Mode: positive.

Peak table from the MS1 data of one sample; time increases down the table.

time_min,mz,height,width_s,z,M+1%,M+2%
14.94,521.455,1.5e1,7,-,-,-
14.95,304.958,4.5e1,9,-,-,-
14.95,509.231,3.6e1,6,-,-,-
14.95,496.457,2.8e1,8,-,-,-
14.95,286.899,1.7e1,5,-,-,-
14.96,336.308,7.5e1,3,-,-,-
14.96,1025.401,3.4e1,8,-,-,-
14.96,641.077,3.3e1,5,1,33,-
14.97,991.465,7.0e1,18,-,-,-
14.97,606.549,2.9e1,8,-,-,-
14.98,564.499,3.5e1,5,-,-,-
14.98,486.259,3.3e1,11,-,-,-
14.98,538.496,3.2e1,10,-,-,-
14.98,450.236,2.5e1,5,-,-,-
14.98,732.666,1.5e1,4,-,-,-
14.98,647.391,2.2e1,4,-,-,-
14.98,645.559,1.5e1,3,-,-,-
14.98,589.504,1.4e1,3,-,-,-
14.99,282.267,7.1e1,6,-,-,-
14.99,529.217,6.0e1,4,-,-,-
14.99,620.570,3.3e1,5,-,-,-
14.99,592.531,3.0e1,2,1,62,-
14.99,682.089,2.0e1,4,-,-,-
14.99,338.321,1.9e1,4,-,-,-
14.99,633.573,1.6e1,5,-,-,-
14.99,558.452,1.6e1,5,-,-,-
14.99,683.101,1.5e1,3,-,-,-
15.00,338.158,5.9e1,3,-,-,-
15.00,263.228,5.4e1,4,-,-,-
15.00,1013.439,2.9e1,8,-,-,-
15.00,609.576,2.2e1,10,-,-,-
15.00,607.559,1.8e1,8,-,-,-
15.01,449.236,7.0e1,11,-,-,-
15.01,735.409,3.9e1,4,-,-,-
15.01,576.502,3.2e1,5,-,-,-
15.01,562.493,3.1e1,9,-,-,-
15.01,1023.401,1.8e1,5,-,-,-
15.02,243.880,8.2e1,11,-,-,-
15.02,336.313,7.5e1,5,-,-,-
15.02,580.157,4.4e1,4,-,-,-
15.02,539.158,4.3e1,4,-,-,-
15.02,508.453,4.1e1,8,-,-,-
15.02,602.531,3.6e1,5,-,-,-
15.02,632.552,2.8e1,10,-,-,-
15.02,283.275,2.2e1,6,-,-,-
15.03,508.445,3.9e1,4,-,-,-
15.03,114.019,2.7e1,10,-,-,-
15.03,156.986,2.0e1,6,-,-,-
15.03,530.443,2.0e1,5,-,-,-
15.04,245.873,3.6e1,8,-,-,-
15.04,548.494,3.0e1,4,-,-,-
15.04,648.583,2.6e1,5,-,-,-
15.04,572.472,2.4e1,4,-,-,-
15.04,602.514,2.3e1,4,-,-,-
15.04,518.436,2.1e1,4,-,-,-
15.04,480.418,2.0e1,5,-,-,-
15.04,101.076,5.3e1,22,-,-,-
15.04,674.604,2.5e1,7,-,-,-
15.04,544.453,2.3e1,5,-,-,-
15.04,768.408,1.6e1,7,-,-,-
15.04,241.880,1.5e1,8,-,-,-
15.05,523.462,2.1e1,5,-,-,-
15.05,767.413,1.9e1,4,-,-,-
15.06,529.209,5.0e1,4,-,-,-
15.06,447.218,3.5e1,5,-,-,-
15.06,603.359,3.3e1,5,-,-,-
15.06,582.191,3.2e1,6,-,-,-
15.06,588.506,2.1e1,3,-,-,-
15.06,600.506,2.0e1,3,-,-,-
15.06,678.637,1.9e1,5,-,-,-
15.07,538.501,3.8e1,4,-,-,-
15.07,646.573,2.7e1,7,-,-,-
15.07,684.094,2.7e1,11,-,-,-
15.07,551.509,2.5e1,4,-,-,-
15.07,137.965,1.5e1,7,-,-,-
15.08,142.995,3.7e1,6,-,-,-
15.08,494.443,3.3e1,3,-,-,-
15.08,453.754,2.7e1,7,-,-,-
15.08,313.899,2.3e1,4,-,-,-
15.08,658.585,2.3e1,3,-,-,-
15.08,633.572,2.2e1,3,-,-,-
15.08,672.588,2.1e1,10,-,-,-
15.08,514.491,1.8e1,7,-,-,-
15.09,115.969,6.7e1,23,-,-,-
15.09,534.462,3.3e1,10,-,-,-
15.09,113.968,1.9e1,8,-,-,-
15.09,505.222,4.7e1,3,1,26,-
15.09,526.497,3.6e1,9,1,44,-
15.09,590.514,3.3e1,9,-,-,-
15.09,563.493,2.3e1,6,-,-,-
15.09,616.533,2.2e1,9,-,-,-
15.10,524.484,3.9e1,7,-,-,-
15.10,580.171,3.6e1,8,-,-,-
15.10,618.544,3.2e1,12,-,-,-
15.10,567.528,2.6e1,7,-,-,-
15.10,610.571,2.6e1,2,-,-,-
15.10,110.022,2.3e1,30,-,-,-
15.10,661.599,1.7e1,3,-,-,-
15.11,608.557,4.8e1,10,-,-,-
15.11,506.429,3.2e1,10,-,-,-
